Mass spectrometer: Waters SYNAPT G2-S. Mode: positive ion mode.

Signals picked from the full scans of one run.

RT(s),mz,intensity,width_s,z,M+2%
28,182.963,3.7e5,3,-,-
28,198.940,1.4e5,3,-,-
28,110.009,5.6e4,4,1,15
28,129.015,4.3e4,4,1,-
28,214.917,2.6e4,3,-,-
28,185.962,1.3e4,4,-,-
28,268.948,1.2e4,3,-,-
28,258.972,1.0e4,3,-,-
28,101.020,6.6e3,4,-,-
28,138.973,6.5e3,3,-,-
29,309.166,1.0e4,3,-,-
32,132.102,6.8e3,4,-,-
33,143.082,8.7e4,4,-,-
33,381.079,6.3e4,5,1,9
33,365.105,6.2e4,5,1,-
33,225.124,9.8e3,5,-,-
33,273.048,6.6e3,4,-,-
33,141.066,6.3e3,4,-,-
34,144.102,1.5e6,5,-,-
34,140.070,1.8e4,5,-,-
34,189.123,1.4e4,4,-,-
34,527.158,8.5e3,5,1,-
34,543.131,7.2e3,5,-,-
34,110.071,6.6e3,5,-,-
35,127.051,1.2e4,5,-,-
37,212.103,1.6e4,4,1,3
38,130.123,1.1e4,4,-,-
38,114.055,1.0e4,4,-,-
38,173.092,9.0e3,4,-,-
38,174.088,8.6e3,5,-,-
39,165.103,4.5e4,3,-,-
39,211.069,2.5e4,3,-,-
39,130.050,1.3e4,4,-,-
40,361.172,8.2e3,4,-,-
41,215.016,1.2e5,4,1,1
41,409.019,7.6e4,7,1,3
41,199.043,1.4e4,7,1,-
41,393.983,1.4e4,3,1,-
41,391.009,1.3e4,7,-,-
41,407.032,1.1e4,3,1,-
41,333.141,9.5e3,5,1,-
41,212.008,6.5e3,3,-,-
42,146.093,4.9e4,3,1,-
42,217.130,4.6e4,3,1,4
42,209.056,3.7e4,3,1,-
42,286.140,2.0e4,4,-,-
42,267.059,1.7e4,3,-,-
42,191.045,1.3e4,3,-,-
42,155.045,1.2e4,3,-,-
42,179.045,9.1e3,3,-,-
42,245.077,7.8e3,3,-,-
42,125.035,6.7e3,3,-,-
42,186.022,6.6e3,5,-,-
43,158.118,8.5e5,3,1,-
43,204.123,6.3e4,3,1,-
43,139.051,4.6e4,4,-,-
43,314.124,4.1e4,4,-,-
43,169.036,3.7e4,4,-,-
43,150.078,3.6e4,3,-,-
43,130.087,2.5e4,4,-,-
43,356.134,1.2e4,4,1,-
43,188.103,1.1e4,4,-,-
43,223.108,1.0e4,4,-,-
43,138.092,1.0e4,3,-,-
43,258.108,8.2e3,4,-,-
43,121.065,7.4e3,5,1,-
43,150.055,6.7e3,6,-,-
43,189.087,6.7e3,4,-,-
43,116.071,6.6e3,5,-,-
43,331.161,6.6e3,3,-,-
43,330.119,6.5e3,5,-,-
43,173.092,6.3e3,4,-,-
44,166.073,1.3e5,3,-,-
44,123.056,2.4e4,3,-,-
44,343.162,1.8e4,3,-,-
44,231.098,1.4e4,6,1,-
44,196.061,8.9e3,5,1,-
44,290.124,8.6e3,6,1,-
44,155.082,7.4e3,5,-,-
44,283.140,6.5e3,4,-,-
45,301.151,4.5e4,4,-,-
45,228.098,3.0e4,4,-,-
45,190.119,1.4e4,4,-,-
45,133.032,1.1e4,6,-,-
45,423.009,9.6e3,7,1,-
46,259.129,4.0e4,3,1,-
46,213.124,1.5e4,5,1,-
46,241.130,1.0e4,3,-,-
47,229.155,4.8e4,9,1,-
47,182.081,8.6e3,4,-,-
48,126.055,3.1e4,5,1,-
48,126.092,2.2e4,6,-,-
48,255.134,1.7e4,5,-,-
48,182.067,1.1e4,6,-,-
48,340.063,9.4e3,5,-,-
49,202.119,7.5e4,6,1,-
49,130.050,1.0e4,7,-,-
49,196.082,9.5e3,4,-,-
49,212.053,8.7e3,6,-,-
51,158.093,1.1e4,5,-,-
52,285.156,2.3e4,3,-,-
52,241.155,1.0e4,14,-,-
53,344.134,1.3e4,3,-,-
53,170.082,1.2e4,5,-,-
53,136.076,1.1e4,4,-,-
53,168.102,1.0e4,3,-,-
53,182.081,8.6e3,4,-,-
53,165.055,7.7e3,3,-,-
53,238.094,6.7e3,4,-,-
54,160.108,1.5e4,3,-,-
54,200.103,8.8e3,3,-,-
54,384.151,6.4e3,4,1,-
55,379.046,6.2e3,3,-,-
56,271.140,7.2e5,4,1,1
56,181.061,7.4e4,3,1,-
56,353.135,3.0e4,3,-,-
56,204.134,2.7e4,4,-,-
56,166.098,1.1e4,6,-,-
56,336.108,7.5e3,3,-,-
59,289.151,1.2e4,4,-,-
60,248.150,5.5e4,4,-,-
60,285.102,6.7e3,4,-,-
62,174.124,2.0e5,4,-,-
62,136.062,4.1e4,4,-,-
62,365.174,7.6e3,5,-,-
63,267.134,1.6e6,4,1,1
64,245.161,1.1e4,5,-,-
65,136.040,9.3e4,7,1,-
65,154.050,3.1e4,6,-,-
65,326.087,1.9e4,5,1,-
65,330.060,1.9e4,4,1,-
67,297.145,1.0e4,8,1,-
67,185.093,8.2e3,4,-,-
68,153.066,1.6e5,5,1,1
68,196.097,1.5e4,5,-,-
68,127.039,7.9e3,5,-,-
70,174.124,4.4e4,3,1,-
71,166.050,1.1e4,4,-,-
71,184.061,8.0e3,4,-,-
72,239.101,1.9e4,3,-,-
72,142.087,1.0e4,3,-,-
72,112.076,7.0e3,4,-,-
73,276.144,1.7e4,5,1,-
74,140.082,7.5e3,4,-,-
75,411.104,1.1e4,3,-,-
75,155.082,9.2e3,3,-,-
76,203.082,9.8e3,5,1,-
77,229.155,5.7e4,4,1,1
77,184.097,1.2e4,3,-,-
77,303.113,7.1e3,5,1,-
77,132.012,6.5e3,3,-,-
78,140.071,8.5e3,3,-,-
79,284.172,6.3e3,7,-,-
80,338.087,3.6e4,4,1,-
80,162.055,6.9e3,5,1,-
81,262.165,4.1e4,5,-,-
81,166.073,3.7e4,5,-,-
81,289.050,1.9e4,7,-,-
81,283.140,1.5e4,5,1,-
83,239.101,2.3e4,4,-,-
83,238.119,6.3e3,5,-,-
84,285.156,7.2e4,4,-,-
84,281.150,1.7e4,6,1,-
84,350.124,6.4e3,7,-,-
85,166.087,5.4e4,4,-,-
85,245.150,1.8e4,6,1,-
85,282.120,1.2e4,3,-,-
85,199.108,1.1e4,4,-,-
85,132.066,9.2e3,6,-,-
86,127.040,2.6e5,3,-,-
86,325.053,8.7e4,3,1,-
86,367.150,3.2e4,5,-,-
86,254.102,2.8e4,4,1,-
86,304.075,1.1e4,3,-,-
86,568.273,9.4e3,3,1,-
87,382.077,1.4e5,4,1,-
87,206.045,4.7e4,3,1,-
87,126.092,1.7e4,3,-,-
87,253.116,1.7e4,3,-,-
87,440.214,1.3e4,4,-,-
87,181.098,8.8e3,5,-,-
87,178.050,8.7e3,4,-,-
88,310.129,3.1e4,3,1,-
88,120.081,2.9e4,4,-,-
88,244.118,9.6e3,5,-,-
88,343.161,9.2e3,4,-,-
89,180.088,1.8e4,4,-,-
89,192.102,1.7e4,4,-,-
89,255.134,8.8e3,5,-,-
89,253.155,7.8e3,6,-,-
90,297.145,1.1e6,4,1,1
90,202.108,2.9e4,3,-,-
90,184.097,1.8e4,3,-,-
90,189.087,1.5e4,4,-,-
90,227.103,1.4e4,4,-,-
90,158.081,9.6e3,3,-,-
90,116.071,8.0e3,4,-,-
91,242.100,2.4e4,3,-,-
91,287.160,1.7e4,5,-,-
91,257.161,1.2e4,4,-,-
91,268.118,9.5e3,4,-,-
91,309.143,7.3e3,3,-,-
92,279.134,3.6e4,5,1,-
92,295.127,6.8e3,4,-,-
93,325.140,6.5e4,4,-,-
93,280.166,2.4e4,4,-,-
93,132.066,1.3e4,4,-,-
93,129.055,7.1e3,6,-,-
94,206.045,4.6e5,3,1,-
94,311.160,2.6e5,4,-,-
94,178.050,9.4e4,3,-,-
94,188.034,6.4e4,5,-,-
94,226.108,3.0e4,6,1,-
94,330.082,8.9e3,4,-,-
95,162.055,4.0e4,4,-,-
95,136.062,3.1e4,4,-,-
95,247.129,1.6e4,5,-,-
95,201.124,8.4e3,6,-,-
95,132.045,7.4e3,5,-,-
96,174.058,9.4e3,5,-,-
97,240.123,2.1e4,5,-,-
97,467.250,1.7e4,7,-,-
97,229.155,1.2e4,6,1,-
97,304.150,1.1e4,5,-,-
97,204.069,9.2e3,4,-,-
97,188.071,8.7e3,4,-,-
97,382.150,8.5e3,6,1,-
97,269.150,7.6e3,8,1,-
97,190.086,7.2e3,5,-,-
97,116.071,6.8e3,7,-,-
100,190.050,2.5e5,5,-,-
100,144.045,4.2e4,6,1,-
100,172.040,4.0e4,7,-,-
100,253.155,2.3e4,5,-,-
100,326.087,1.7e4,6,-,-
100,150.055,1.6e4,5,-,-
100,156.102,1.2e4,6,-,-
100,610.320,9.0e3,4,-,-
100,281.150,8.3e3,5,-,-
101,435.128,8.1e3,3,-,-
102,145.088,1.3e4,5,-,-
102,214.144,6.8e3,8,-,-
102,231.171,6.7e3,4,-,-
103,585.289,9.0e3,3,-,-
103,401.238,6.9e3,4,-,-
104,338.087,1.2e6,3,1,-
104,162.055,3.8e5,4,1,-
104,159.029,8.7e3,4,-,-
106,189.052,1.3e4,4,-,-
106,149.060,1.2e4,4,-,-
106,269.009,9.8e3,4,-,-
106,146.060,7.9e3,4,-,-
106,534.032,7.7e3,4,1,-
106,321.070,7.5e3,4,-,-
106,780.051,6.7e3,4,-,-
107,147.044,1.4e4,4,-,-
107,312.012,1.3e4,5,1,-
107,241.086,7.9e3,4,1,-
108,239.139,2.8e4,3,-,-
108,208.097,9.6e3,4,-,-
108,197.129,9.1e3,5,-,-
108,236.092,7.0e3,4,-,-
109,144.082,2.7e4,4,-,-
109,134.097,1.5e4,3,-,-
109,411.162,1.1e4,4,1,-
109,217.097,9.4e3,4,1,-
109,134.060,9.0e3,4,1,-
109,209.117,6.8e3,6,-,-
109,251.139,6.6e3,5,-,-
109,380.133,6.3e3,6,-,-
110,168.113,1.0e4,6,-,-
110,263.102,8.5e3,4,-,-
110,234.149,8.0e3,3,-,-
112,164.071,1.2e5,4,-,-
112,186.053,8.4e3,4,-,-
112,342.108,7.2e3,5,-,-
112,181.134,6.5e3,3,-,-
113,366.155,1.4e5,4,-,-
113,118.065,2.4e4,4,-,-
113,105.034,2.0e4,4,-,-
113,186.074,1.8e4,6,-,-
113,190.123,1.5e4,4,-,-
113,350.124,1.3e4,4,-,-
113,263.139,1.3e4,12,1,-
113,409.183,6.6e3,4,-,-
115,431.097,3.8e5,6,-,-
115,188.074,3.7e5,4,-,-
115,255.065,2.7e5,5,-,-
115,226.144,1.9e4,4,-,-
116,319.126,6.1e4,5,-,-
116,279.134,5.0e4,3,-,-
116,237.123,3.3e4,3,-,-
116,175.123,3.0e4,7,-,-
116,251.139,1.5e4,5,1,-
116,192.102,1.1e4,5,-,-
116,134.097,8.9e3,7,-,-
116,303.153,8.9e3,3,-,-
117,285.076,3.7e4,3,1,-
117,461.107,3.4e4,3,1,-
118,350.101,4.4e4,3,1,-
118,519.115,2.9e4,3,-,-
118,497.133,2.8e4,3,-,-
118,453.144,2.7e4,3,-,-
118,275.069,2.1e4,4,-,-
118,475.125,1.8e4,3,-,-
118,134.027,1.4e4,3,-,-
119,197.117,7.5e3,4,-,-
120,285.126,8.8e3,5,-,-
121,428.189,3.3e4,4,-,-
121,226.144,2.5e4,4,1,-
121,234.149,8.6e3,3,-,-
121,444.160,7.6e3,6,-,-
123,172.097,1.9e4,3,1,-
123,251.139,1.6e4,4,-,-
124,210.110,1.8e4,4,-,-
125,146.060,2.5e4,3,-,-
126,257.081,6.5e4,4,1,2
126,433.113,3.2e4,4,1,-
126,216.063,1.4e4,4,-,-
126,194.081,7.0e3,4,-,-
127,180.102,2.1e4,5,-,-
127,225.110,1.7e4,3,-,-
127,248.090,1.2e4,6,-,-
127,208.097,8.9e3,4,-,-
131,182.129,7.9e3,5,-,-
132,431.097,2.1e4,5,-,-
132,255.065,1.3e4,5,-,-
133,297.144,1.4e4,4,1,6
133,238.105,1.4e4,4,1,-
133,319.126,1.4e4,4,-,-
133,216.123,8.3e3,4,-,-
137,391.144,2.2e4,4,-,-
137,206.079,1.6e4,3,-,-
137,109.065,6.8e3,3,-,-
138,121.029,7.4e3,4,-,-
139,130.065,6.8e4,4,-,-
139,233.092,1.6e4,4,-,-
140,182.129,5.2e4,3,1,-
141,257.081,9.0e4,4,1,2
141,270.079,1.8e4,4,1,-
141,455.095,1.2e4,4,-,-
141,190.123,1.1e4,4,-,-
141,278.060,9.5e3,3,-,-
145,208.094,4.5e4,4,-,-
145,186.113,1.6e4,4,-,-
145,226.144,8.9e3,4,1,-
145,248.126,8.4e3,4,-,-
145,266.136,7.2e3,5,1,-
147,447.092,1.8e5,5,1,4
147,271.060,8.7e4,5,1,-
150,226.155,2.4e4,3,-,-
152,371.176,1.4e5,3,-,-
152,252.120,1.5e4,3,1,-
152,196.095,1.1e4,5,-,-
152,180.121,6.3e3,3,1,-
153,273.076,4.3e4,4,1,-
153,449.108,1.8e4,4,1,-
153,230.139,6.7e3,3,-,-
157,316.212,6.2e3,3,1,-
161,271.060,1.3e4,5,1,-
161,239.139,1.2e4,5,1,-
161,134.097,6.7e3,4,-,-
163,255.065,3.4e4,9,1,-
163,335.022,8.7e3,9,1,7
166,220.064,3.4e4,4,1,-
166,145.991,9.8e3,4,-,-
168,230.079,8.9e3,4,-,-
169,267.137,7.9e3,5,1,-
173,177.164,1.7e4,7,-,-
173,411.198,1.5e4,7,1,-
174,309.144,9.3e3,4,-,-
181,186.113,9.5e3,5,1,-
182,200.128,8.9e3,4,-,-
182,240.121,8.2e3,3,-,-
185,436.160,3.4e4,4,1,4
185,243.101,2.9e4,4,-,-
185,441.115,1.7e4,4,-,-
185,383.112,8.1e3,4,-,-
186,131.049,7.8e4,3,1,-
186,435.113,6.7e4,3,-,-
186,103.055,3.8e4,4,1,-
186,228.063,1.7e4,3,1,-
186,212.089,6.9e3,3,1,-
187,449.102,9.5e3,3,1,-
187,232.055,6.5e3,5,1,-
190,297.145,1.4e4,4,1,-
192,243.102,7.4e4,4,1,-
192,383.112,5.7e4,4,1,3
192,436.160,5.0e4,4,1,4
192,441.115,3.8e4,4,1,3
192,308.104,2.0e4,4,-,-
192,419.133,1.6e4,4,1,-
192,123.044,1.6e4,4,1,-
192,457.084,1.3e4,4,1,-
192,309.110,9.2e3,4,-,-
192,267.101,8.9e3,4,-,-
192,107.049,7.4e3,4,-,-
192,365.101,6.8e3,4,1,-
192,133.065,6.4e3,4,-,-
212,216.138,4.2e4,5,1,-
